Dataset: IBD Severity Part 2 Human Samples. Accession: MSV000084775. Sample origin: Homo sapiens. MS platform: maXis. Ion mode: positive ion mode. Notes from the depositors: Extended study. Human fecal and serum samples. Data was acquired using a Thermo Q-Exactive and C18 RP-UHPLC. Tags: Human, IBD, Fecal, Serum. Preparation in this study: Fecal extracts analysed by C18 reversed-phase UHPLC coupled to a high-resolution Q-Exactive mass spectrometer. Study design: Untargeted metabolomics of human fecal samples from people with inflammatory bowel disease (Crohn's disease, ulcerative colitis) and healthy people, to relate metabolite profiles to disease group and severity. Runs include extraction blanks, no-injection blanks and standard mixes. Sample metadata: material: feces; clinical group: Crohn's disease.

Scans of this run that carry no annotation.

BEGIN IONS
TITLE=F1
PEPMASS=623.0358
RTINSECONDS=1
623.032 100
540.007 76
477.987 26
558.017 24
475.994 14
393.970 12
455.987 11
415.973 9
413.978 8
541.010 7
331.953 7
457.980 4
559.019 4
END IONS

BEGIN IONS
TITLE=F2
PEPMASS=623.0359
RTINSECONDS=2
623.032 100
540.005 76
477.990 25
558.017 23
475.992 19
393.969 14
455.988 13
415.972 9
541.007 9
413.976 9
331.952 6
351.959 5
457.980 4
478.987 4
END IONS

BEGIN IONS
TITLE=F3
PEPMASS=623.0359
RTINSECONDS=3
623.032 100
540.006 86
558.016 27
477.989 25
393.969 15
455.986 14
475.993 14
415.972 12
413.977 9
331.953 8
541.008 7
351.960 5
457.983 4
END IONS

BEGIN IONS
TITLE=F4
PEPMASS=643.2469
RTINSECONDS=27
643.241 100
330.105 5
END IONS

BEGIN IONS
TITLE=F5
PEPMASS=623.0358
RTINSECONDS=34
623.032 100
540.005 91
477.990 32
558.014 28
475.994 15
393.971 14
455.989 13
415.972 11
541.010 10
413.978 9
331.954 8
271.074 5
351.961 5
457.985 4
END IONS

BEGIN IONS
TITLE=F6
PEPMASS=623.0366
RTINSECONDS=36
623.031 100
540.006 86
477.988 31
558.018 26
393.970 19
475.994 17
455.986 14
413.978 11
415.973 10
331.951 8
541.010 7
351.962 6
289.944 5
457.984 4
END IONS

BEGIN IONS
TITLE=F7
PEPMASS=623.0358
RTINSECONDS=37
623.031 100
540.006 83
477.989 29
558.016 26
475.991 17
455.989 14
393.972 13
413.977 11
415.972 11
541.010 8
331.954 7
351.960 5
289.942 4
290.929 4
END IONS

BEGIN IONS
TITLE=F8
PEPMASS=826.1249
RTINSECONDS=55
622.029 100
188.070 25
205.095 15
623.035 14
249.061 5
189.073 4
206.102 4
624.035 4
146.061 3
END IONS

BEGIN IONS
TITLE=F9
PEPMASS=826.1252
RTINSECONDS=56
622.029 100
188.070 30
205.097 15
623.035 13
189.073 5
624.031 3
END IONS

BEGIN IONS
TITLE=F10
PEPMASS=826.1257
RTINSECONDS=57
622.030 100
188.070 30
205.097 16
623.035 14
189.072 4
624.042 3
END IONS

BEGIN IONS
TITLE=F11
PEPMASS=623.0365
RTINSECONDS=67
623.032 100
540.007 73
477.989 34
558.017 28
475.994 15
415.973 14
393.972 12
455.987 12
413.976 9
541.005 9
331.954 7
478.992 6
351.964 5
289.942 5
END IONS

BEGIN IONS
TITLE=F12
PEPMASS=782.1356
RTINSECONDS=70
144.080 100
161.108 27
622.033 19
157.083 13
145.081 10
226.951 7
280.053 5
677.972 5
640.781 4
700.833 4
END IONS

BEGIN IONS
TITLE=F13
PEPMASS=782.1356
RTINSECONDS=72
144.080 100
161.107 25
622.026 16
145.083 10
162.108 4
623.034 3
146.084 2
86.098 1
157.082 1
526.408 1
END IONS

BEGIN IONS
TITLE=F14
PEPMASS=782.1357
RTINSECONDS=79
144.080 100
161.106 32
622.027 19
145.083 11
162.109 4
623.029 4
END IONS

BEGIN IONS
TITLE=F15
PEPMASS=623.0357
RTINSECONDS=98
623.031 100
540.006 86
477.990 30
558.018 22
393.971 17
475.996 17
415.971 11
455.987 10
541.007 9
413.977 9
331.955 7
351.957 5
457.983 5
289.943 4
END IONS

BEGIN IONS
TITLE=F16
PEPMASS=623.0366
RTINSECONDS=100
623.032 100
540.007 80
558.015 32
477.986 32
393.971 15
475.993 14
455.989 12
415.974 10
541.008 9
413.975 9
331.954 7
351.960 5
457.982 5
478.983 4
END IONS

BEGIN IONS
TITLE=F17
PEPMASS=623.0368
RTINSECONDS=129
623.031 100
540.007 85
558.016 27
477.989 27
393.971 17
475.993 14
455.986 13
331.956 11
413.980 9
415.974 9
541.008 7
457.986 6
559.019 5
291.937 4
END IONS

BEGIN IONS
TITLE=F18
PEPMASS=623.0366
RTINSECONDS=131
623.032 100
540.006 100
477.991 36
558.015 30
475.995 22
393.970 17
455.988 16
331.952 12
415.974 10
541.009 9
457.981 6
351.960 6
413.977 5
353.953 5
END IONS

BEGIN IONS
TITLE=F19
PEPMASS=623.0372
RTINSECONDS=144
623.032 100
540.007 83
477.989 26
558.016 24
475.993 20
393.969 14
455.988 13
413.976 11
415.970 9
351.961 7
541.010 7
331.950 6
286.140 5
END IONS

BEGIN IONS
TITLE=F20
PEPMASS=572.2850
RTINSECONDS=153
230.114 100
243.134 22
156.076 15
572.284 14
231.115 12
329.182 7
244.130 6
213.088 6
384.204 4
342.207 4
188.103 3
110.069 3
229.115 3
288.918 3
END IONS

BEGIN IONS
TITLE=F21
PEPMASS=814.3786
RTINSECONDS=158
814.373 100
697.314 30
810.406 17
811.402 14
640.298 12
490.204 8
357.175 8
812.407 8
810.847 7
679.302 7
768.297 7
812.301 7
761.371 7
622.022 6
END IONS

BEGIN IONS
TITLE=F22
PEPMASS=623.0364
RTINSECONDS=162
623.031 100
540.006 87
477.988 36
558.016 35
393.971 20
455.989 16
475.993 15
415.972 14
541.010 12
413.975 11
331.952 10
559.016 7
351.959 7
457.981 5
END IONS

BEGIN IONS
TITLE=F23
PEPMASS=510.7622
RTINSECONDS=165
230.113 100
482.199 26
231.117 15
70.064 14
213.087 10
133.060 10
454.208 9
329.182 6
229.155 5
483.203 5
239.115 5
110.071 5
464.186 4
411.163 3
END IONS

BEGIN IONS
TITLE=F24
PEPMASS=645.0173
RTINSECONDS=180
645.016 100
169.132 57
254.151 50
611.272 40
592.265 36
410.237 29
325.232 28
592.601 25
580.299 25
127.086 22
414.216 22
622.027 19
155.081 18
88.038 18
END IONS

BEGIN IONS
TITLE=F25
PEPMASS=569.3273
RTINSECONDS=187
229.092 100
328.159 97
272.170 25
471.701 19
441.246 19
396.222 14
201.097 12
283.141 12
300.171 10
266.112 10
424.218 9
184.071 9
560.814 8
212.064 8
END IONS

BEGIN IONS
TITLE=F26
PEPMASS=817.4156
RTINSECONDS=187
440.249 100
441.254 22
817.410 18
541.302 13
442.263 7
343.197 7
542.295 6
259.105 5
443.257 5
294.183 5
800.375 5
277.117 4
266.192 4
476.084 4
END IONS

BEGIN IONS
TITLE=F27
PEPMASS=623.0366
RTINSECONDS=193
623.030 100
540.006 79
477.989 32
558.015 31
475.993 19
455.986 11
415.972 10
393.971 10
541.011 10
413.977 9
331.953 6
353.960 5
351.961 5
457.986 4
END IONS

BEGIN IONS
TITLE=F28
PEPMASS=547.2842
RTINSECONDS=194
535.760 100
536.262 69
536.761 25
537.263 5
201.086 4
229.153 3
279.096 3
244.164 3
395.166 3
251.102 3
257.129 3
215.147 3
536.162 3
545.268 3
END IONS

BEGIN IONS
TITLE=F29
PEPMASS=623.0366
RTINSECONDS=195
623.032 100
540.006 88
477.988 29
558.015 25
455.987 20
393.970 17
475.993 15
415.972 14
413.978 12
541.014 10
331.954 6
457.984 5
269.937 5
289.942 5
END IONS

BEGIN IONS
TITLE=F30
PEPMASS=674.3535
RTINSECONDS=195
230.113 100
203.051 13
231.114 8
629.255 6
453.720 4
511.190 3
494.189 3
449.195 3
133.060 3
213.087 3
329.183 3
359.175 3
630.243 3
621.238 2
END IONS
